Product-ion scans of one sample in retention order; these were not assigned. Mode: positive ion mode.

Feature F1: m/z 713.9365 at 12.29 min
  m/z (Th)     Height
=====================
   196.156          2
   210.135         17
   228.136          4
   441.243          2
   541.325          2
   667.732          5
   668.359        100
   669.307         28
   670.252          5

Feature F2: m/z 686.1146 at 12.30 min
  m/z (Th)     Height
=====================
   210.220          2
   668.392        100
   669.359         41
   670.365          4

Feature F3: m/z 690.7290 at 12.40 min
  m/z (Th)     Height
=====================
   218.077          5
   232.148         16
   233.149          2
   236.109          2
   250.090          4
   336.172         45
   337.175         10
   338.088          2
   350.177         78
   351.171         20
   352.142          3
   354.204          6
   368.174         10
   463.260         18
   464.307          9
   477.270         13
   478.173          2
   481.201          2
   563.258        100
   564.293         18
   565.318          3
   577.279         50
   578.283         15
   579.217          2

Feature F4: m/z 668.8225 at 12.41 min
  m/z (Th)     Height
=====================
   196.139         28
   200.072          4
   210.161        100
   211.140         14
   214.138         15
   228.119         39
   229.089          2
   314.118          4
   328.188          3
   377.302          4
   395.221          2
   413.301          3
   441.247         16
   442.330          2
   455.263          8
   456.261          2
   473.229          2
   541.283         31
   542.307          7
   543.198          2
   555.341          9
   556.256          7
   639.776          3
   640.357          7
   641.332          3

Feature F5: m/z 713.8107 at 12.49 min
  m/z (Th)     Height
=====================
   210.165         19
   214.130          2
   228.090          6
   441.270          4
   541.197          4
   542.314          3
   640.421          7
   666.545          2
   668.361        100
   669.359         24
   695.331          2
   696.385          9

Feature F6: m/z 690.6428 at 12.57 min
  m/z (Th)     Height
=====================
   218.072          7
   232.125         20
   233.169          2
   236.120          2
   250.137          6
   265.081          2
   336.153         42
   337.145          7
   338.073          2
   350.174         87
   351.152         22
   352.242          3
   354.237          3
   368.218         10
   417.282          5
   463.262         30
   464.374          3
   477.253         12
   478.380          4
   481.274          2
   563.271        100
   564.203         17
   565.173          4
   577.323         49
   578.252         14
   579.261          2
   646.337          2
   671.410          4

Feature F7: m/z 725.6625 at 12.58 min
  m/z (Th)     Height
=====================
   251.230          4
   277.214          3
   375.263          2
   377.265          2
   379.247          2
   387.239          3
   393.293          3
   399.273          6
   405.276         11
   406.282          6
   409.341          2
   417.301         15
   418.285          4
   423.298         11
   424.305          3
   435.325        100
   436.295         27
   453.275         62
   454.211         18
   689.527          4
   695.401          5
   695.896          2
   696.354          9
   707.427         12
   707.907          4
   708.282          9

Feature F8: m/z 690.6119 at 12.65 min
  m/z (Th)     Height
=====================
   218.027          6
   232.145         17
   236.128          3
   250.115          3
   265.162         10
   267.264          2
   336.129         42
   337.141          8
   350.169         99
   351.142         20
   352.229          2
   354.176          3
   355.188          2
   368.158         10
   399.264          3
   417.357         12
   418.223          3
   419.271          3
   435.366          3
   463.255         26
   464.238          6
   477.284         16
   478.302          6
   481.247          3
   495.267          2
   563.255        100
   564.278         20
   565.289          3
   577.273         51
   578.285         11
   646.335          2
   671.426          3
   672.241          2

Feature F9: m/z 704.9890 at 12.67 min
  m/z (Th)     Height
=====================
   210.133          3
   232.132         12
   250.130          3
   350.181         81
   351.143         16
   352.114          3
   368.199          9
   477.259         32
   478.276          6
   495.246          2
   577.312        100
   578.303         26
   579.319          3

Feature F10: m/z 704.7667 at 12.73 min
  m/z (Th)     Height
=====================
   232.098         16
   250.145          5
   350.166         94
   351.190         16
   368.152          8
   477.283         36
   478.257          6
   495.308          2
   577.293        100
   578.277         24
   579.266          5
   590.298          2

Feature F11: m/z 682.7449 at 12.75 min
  m/z (Th)     Height
=====================
   200.118          6
   210.131        100
   211.148         12
   228.120         40
   229.118          6
   328.194          7
   455.277         27
   456.302          5
   473.275          4
   555.253         27
   556.306         10
   654.371          5
   655.345          2

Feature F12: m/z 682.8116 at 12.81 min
  m/z (Th)     Height
=====================
   200.140          5
   210.137        100
   211.109         15
   228.168         40
   229.152          5
   328.197          3
   455.266         19
   456.298          5
   473.228          3
   555.288         33
   556.284         10
   654.318         11
   664.241          2

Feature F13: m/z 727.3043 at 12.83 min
  m/z (Th)     Height
=====================
   210.140         23
   211.174          4
   228.115          9
   435.322          7
   453.289          7
   455.365          3
   473.040          3
   555.302          7
   556.284          3
   654.447          4
   682.360        100
   683.333         33

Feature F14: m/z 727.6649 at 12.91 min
  m/z (Th)     Height
=====================
   210.159         20
   228.127          9
   435.355          2
   453.269          2
   455.252          5
   473.166          2
   555.312          6
   556.313          2
   682.378        100
   683.396         24

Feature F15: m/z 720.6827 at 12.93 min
  m/z (Th)     Height
=====================
   248.071          4
   266.011          3
   366.137         58
   367.144         13
   493.235         47
   494.220         12
   495.206          3
   565.188          4
   593.232        100
   594.315         18
   595.076          4
   595.335          7
   608.277          2
   621.213          2
   631.323          3
   676.289          3
   702.139          3

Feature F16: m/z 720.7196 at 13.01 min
  m/z (Th)     Height
=====================
   248.049          5
   366.139         50
   367.133          7
   368.066          4
   463.206          6
   493.227         40
   494.175         11
   495.191          7
   541.799          3
   549.353          2
   593.233        100
   594.286         25
   595.136          5
   631.231          2
   641.440          4
   658.303          3
   701.424          5
   702.387          3
   703.036          3
   703.610          2
   704.495          2

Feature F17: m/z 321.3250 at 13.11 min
  m/z (Th)     Height
=====================
   149.183         18
   179.093         14
   185.140         10
   193.091          8
   214.959         15
   219.160          9
   241.847          7
   249.086         23
   286.248         11
   293.366          8
   303.284        100
   303.969         11

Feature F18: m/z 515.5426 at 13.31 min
  m/z (Th)     Height
=====================
   177.068          2
   256.210          3
   257.257          7
   258.239          3
   283.331          4
   284.246          3
   336.210          2
   347.150          3
   361.171          3
   375.366          4
   388.022          2
   395.293        100
   396.384         18
   411.245          3
   413.280          3
   417.178          3
   435.313         90
   436.314         23
   455.282          2
   457.174          3
   469.353          2
   472.929          2
   479.222          2
   480.242          3
   491.863          2
   496.249          7
   497.286          4
   499.410          4
   503.272          3
   504.366          2
   507.307          8

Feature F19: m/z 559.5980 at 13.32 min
  m/z (Th)     Height
=====================
   239.061          5
   391.241          5
   439.343        100
   440.359         29
   441.418          3
   455.286          3
   471.177          2
   479.376         28
   480.312          7
   523.272          2

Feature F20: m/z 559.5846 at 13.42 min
  m/z (Th)     Height
=====================
   239.109          5
   378.794         11
   391.379          3
   405.148          5
   428.347          3
   439.364        100
   440.352         26
   455.408          7
   456.354          4
   467.207          4
   471.292          3
   473.231          3
   478.296          3
   479.337         42
   480.404          8
   491.349          5
   494.119          3
   506.927          4
   513.198          5
   517.117         12
   518.137          5
   535.473          2
   536.174          5
   536.716          4
   537.029          2
   537.411          2
   537.638          4
   538.610          4
   540.272          3
   540.511          4
   541.248          5
   542.266          6
   543.393          5
   544.470          3
   553.589          3
   555.805          3

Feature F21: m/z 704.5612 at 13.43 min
  m/z (Th)     Height
=====================
   210.103          2
   232.110         15
   233.098          3
   250.066          8
   251.138          2
   350.184         94
   351.139         17
   352.148          3
   353.195          3
   368.176         15
   415.303         10
   433.270         22
   440.272          2
   477.260         32
   478.249          6
   495.284          3
   563.413          5
   564.515          2
   573.372          4
   577.261        100
   578.284         21
   579.288          4
   587.346          2
   669.403         30
   670.460          9
   685.454          4
   686.196          2
   687.207          3
   687.524          8
   692.084          2
   702.309          2

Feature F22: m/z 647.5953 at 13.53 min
  m/z (Th)     Height
=====================
   329.118          2
   441.271          8
   442.270          2
   527.383        100
   528.344         28
   529.408          4
   567.326         13
   568.356          3
   591.299          3
   592.332          2
   629.336          5

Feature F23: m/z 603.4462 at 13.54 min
  m/z (Th)     Height
=====================
   439.345          3
   483.351        100
   484.353         29
   485.352          2
   499.320          3
   523.375         27
   524.302          5
   561.161          4

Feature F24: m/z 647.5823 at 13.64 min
  m/z (Th)     Height
=====================
   441.266          3
   527.374        100
   528.344         32
   529.370          6
   543.288          3
   567.301         13
   568.374          3

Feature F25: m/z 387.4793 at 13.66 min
  m/z (Th)     Height
=====================
   167.003          9
   232.952          7
   238.085          2
   241.012         11
   242.956          6
   247.019          4
   249.021          8
   254.116         36
   255.129         10
   267.285          3
   289.126          2
   324.397          3
   341.282        100
   342.329         16
   346.272          2

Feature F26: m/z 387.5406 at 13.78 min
  m/z (Th)     Height
=====================
   124.059         10
   193.116          9
   228.169         10
   233.056          9
   238.898         11
   253.147         11
   254.128         34
   259.026         18
   267.152          9
   268.991         10
   287.147         14
   290.085         13
   294.084         10
   296.262         23
   325.272         21
   327.147         18
   329.069         19
   341.334        100
   343.239          8
   345.148         17
   363.054         11
   363.665         16
   364.997          9
   365.368         19
   368.323         20
   369.115         21
   371.194          9
   375.142          9
   379.211         19
   382.803         20

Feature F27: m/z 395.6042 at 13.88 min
  m/z (Th)     Height
=====================
   185.110          4
   199.129          4
   209.116          7
   211.119          4
   213.155          3
   215.108          5
   237.125          6
   241.130          8
   251.138         30
   252.210          5
   253.162         10
   254.148          4
   255.165          4
   265.204         11
   267.208          3
   268.225          5
   269.160         43
   270.194          9
   271.167          8
   279.136          6
   283.195          5
   293.191         40
   294.247          9
   295.141          3
   297.269          8
   307.179         20
   311.232        100
   312.259         32
   325.202         15
   326.173          3
   335.257         11
   337.248          7
   349.198          3
   376.368         14
   377.291         86
   378.286         24

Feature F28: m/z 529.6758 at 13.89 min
  m/z (Th)     Height
=====================
   190.835         19
   283.241         25
   301.374         22
   313.245         19
   345.109         32
   349.139         38
   371.241         31
   385.124         25
   390.155         17
   393.280         19
   411.250         35
   412.366         18
   414.158         24
   437.367         19
   443.460         16
   449.291         26
   451.281         23
   455.929         20
   458.309         17
   466.222         22
   468.306         24
   471.254         45
   472.117         17
   472.390         22
   473.382         17
   483.330        100
   485.198         29
   487.409         43
   489.086         41
   493.320         17
   510.325         28
   511.240         22
   511.609         28
   512.190         49
   512.460         22
   519.075         19

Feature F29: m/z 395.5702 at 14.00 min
  m/z (Th)     Height
=====================
   133.173          6
   147.065          4
   160.147          5
   185.064          5
   199.040          5
   205.022          5
   211.116          8
   213.239          5
   227.075         10
   231.144          5
   237.034          8
   251.157         10
   255.097          9
   265.171          6
   269.197         30
   270.242          5
   271.262         16
   283.322          8
   293.161         20
   297.168          7
   307.215         17
   311.178         79
   312.229          8
   321.249          5
   325.218         12
   335.115          7
   335.341          4
   337.214          9
   349.296          6
   354.126          5
   372.392          4
   373.208          4
   373.979          4
   376.366         24
   377.330        100
   378.277         19

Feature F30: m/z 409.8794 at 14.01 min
  m/z (Th)     Height
=====================
   133.112         10
   137.055          3
   147.140          3
   161.146          3
   175.104          4
   187.103          6
   189.030         12
   190.015          4
   201.095          3
   203.111          6
   217.082          5
   225.113          3
   229.105         12
   231.140          3
   243.067          4
   255.157          4
   257.202          8
   267.172          8
   269.137          6
   283.161         32
   284.147          8
   285.147        100
   286.143         14
   293.218          3
   297.177          7
   307.127          4
   311.193          5
   313.314          3
   321.185          6
   325.173          6
   339.221         38
   340.204          9
   353.184          3
   391.089          4
   391.340          7
   392.236          5

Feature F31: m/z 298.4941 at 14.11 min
  m/z (Th)     Height
=====================
   107.051          3
   127.147          3
   134.142          8
   142.020          8
   143.117         36
   145.061          4
   154.997         10
   156.084          4
   157.079        100
   157.995          7
   169.053         40
   169.991          6
   171.077          2
   183.114         47
   184.112          3
   185.140          2
   195.125         23
   196.060          5
   197.008          8
   197.928          4
   198.145          7
   209.108          8
   223.038          6
   225.129          4
   242.272          4
   252.834          3
   254.241          4
   256.239          2
   263.147          4
   264.170          6
   270.772          5
   278.085          3
   279.267          6
   283.834          3
   287.116          4

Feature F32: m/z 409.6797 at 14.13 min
  m/z (Th)     Height
=====================
   133.110         15
   151.187         10
   162.074         19
   189.132         21
   190.010         21
   197.138          9
   215.007         12
   217.141         25
   229.073         12
   231.158          9
   240.115          9
   257.204         11
   267.189         14
   270.201         10
   283.169         82
   284.212         17
   285.123        100
   286.013         12
   289.159         11
   311.135         15
   321.168         11
   339.209         27
   340.182         10
   348.343         14
   353.043         11
   354.122          8
   363.095         12
   363.316         14
   364.402         10
   366.363          9
   390.009         17
   390.366         38
   391.167         58
   391.399         19
   392.298         31
   393.298         20

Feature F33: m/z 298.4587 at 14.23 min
  m/z (Th)     Height
=====================
   121.146         36
   143.053         22
   156.932         21
   157.156         78
   170.929         26
   171.212         66
   172.928         14
   184.084         27
   184.990         29
   186.913        100
   195.000         29
   197.116         31
   198.927          9
   207.053         16
   211.053         26
   219.116         45
   240.084         27
   250.901         10
   253.115         24
   254.272         33
   256.240         23
   256.991         17
   263.240         20
   270.334         18
   271.209         15
   282.303         14

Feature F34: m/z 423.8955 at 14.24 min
  m/z (Th)     Height
=====================
   128.115          4
   296.313          9
   297.298          5
   350.352         17
   351.424          3
   360.388          6
   378.426          3
   388.404          2
   396.409          6
   406.379        100
   407.342         27

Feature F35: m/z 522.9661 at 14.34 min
  m/z (Th)     Height
=====================
   270.324         75
   271.287          9
   298.363        100
   503.378          2
   521.130          2

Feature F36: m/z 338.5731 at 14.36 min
  m/z (Th)     Height
=====================
   111.102          6
   114.029          3
   123.153          6
   125.102          8
   128.100          5
   135.125          8
   137.056          6
   139.083          3
   149.159         20
   153.038          3
   156.147          4
   163.180         14
   170.094          3
   177.181         10
   185.107          3
   190.824          3
   191.114          7
   195.143          4
   198.075          3
   199.202          3
   205.115          4
   212.119          6
   219.230         10
   221.253          5
   226.187          5
   237.135          8
   240.142          8
   254.117          5
   265.282          3
   268.125          5
   282.321          7
   291.117          5
   303.278        100
   304.354         21
   321.305         75
   322.335         22

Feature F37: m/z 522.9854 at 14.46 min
  m/z (Th)     Height
=====================
   194.993          5
   255.139          7
   270.315         90
   271.261         13
   272.290          4
   296.363         15
   298.310        100
   299.345         23
   300.337          6
   315.176         11
   320.019          4
   327.216          7
   331.678          4
   339.246          8
   351.284          7
   365.082          6
   366.002          5
   367.097          6
   377.160          8
   393.284          4
   421.154          9
   423.240          5
   447.341          8
   461.280          7
   465.301          6
   475.195          9
   476.230         13
   477.177         11
   477.328          5
   488.741          4
   493.419          7
   495.273          7
   504.224         10
   505.248          7
   506.215         10
   507.184          4

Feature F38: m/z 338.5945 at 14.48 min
  m/z (Th)     Height
=====================
   107.116          4
   111.057          4
   125.107          6
   135.151         11
   149.073         13
   151.085          6
   153.024          4
   165.194          4
   177.123          6
   191.139          4
   212.239          5
   212.973          7
   219.226          4
   223.232          4
   225.018          8
   226.096          6
   233.060          3
   234.242          5
   237.096         11
   238.944          9
   240.248          4
   254.253          8
   256.196          5
   265.183          6
   279.047          4
   279.235          4
   291.121          4
   296.327         12
   303.278         58
   304.087          8
   309.117          5
   319.320          4
   320.805          7
   321.300        100
   322.220          4
   329.373          4

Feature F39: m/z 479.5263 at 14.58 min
  m/z (Th)     Height
=====================
   168.002         10
   197.104        100
   197.769          6
   198.075          8
   239.075         13
   263.076          5
   283.064          7
   308.147          6
   310.678          6
   326.084          6
   338.153          5
   339.211         13
   353.171         32
   354.107         11
   365.930         10
   407.330          8
   408.484          6
   415.241          6
   417.380          6
   419.403          8
   428.318          8
   433.213          5
   433.409          8
   435.326         11
   436.308          5
   436.682          7
   437.745         13
   445.232          7
   449.274          9
   451.334         25
   457.761         11
   459.304          7
   460.408          9
   461.241          8
   462.867          6
   463.342          9

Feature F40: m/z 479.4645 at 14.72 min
  m/z (Th)     Height
=====================
   151.143         13
   192.056         29
   197.130        100
   218.020         20
   239.111         22
   261.221         13
   277.162         13
   285.073         17
   287.039         15
   312.050         13
   338.141         32
   341.158         15
   347.166         19
   350.111         24
   351.160         19
   354.092         17
   356.108         13
   365.220         15
   380.335         18
   391.118         13
   392.349         13
   411.116         20
   420.324         19
   421.274         15
   432.230         14
   433.316         22
   435.215         32
   436.429         13
   437.289         20
   449.853         14
   456.836         13
   458.830         30
   459.355         19
   460.267         26
   462.236         42
   463.324         28

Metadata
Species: Fungi
Acquired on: amaZon X
Study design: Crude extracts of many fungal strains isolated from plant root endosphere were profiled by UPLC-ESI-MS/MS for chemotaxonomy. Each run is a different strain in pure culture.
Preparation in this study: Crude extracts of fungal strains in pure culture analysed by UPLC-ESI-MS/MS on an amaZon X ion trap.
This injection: method: UPLC-ESI-MS/MS, amaZon X; material: crude extract of pure fungal culture; setting: root endosphere isolate
Title: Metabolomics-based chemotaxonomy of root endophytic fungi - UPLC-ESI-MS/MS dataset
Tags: Endophytes, Fungi
Repository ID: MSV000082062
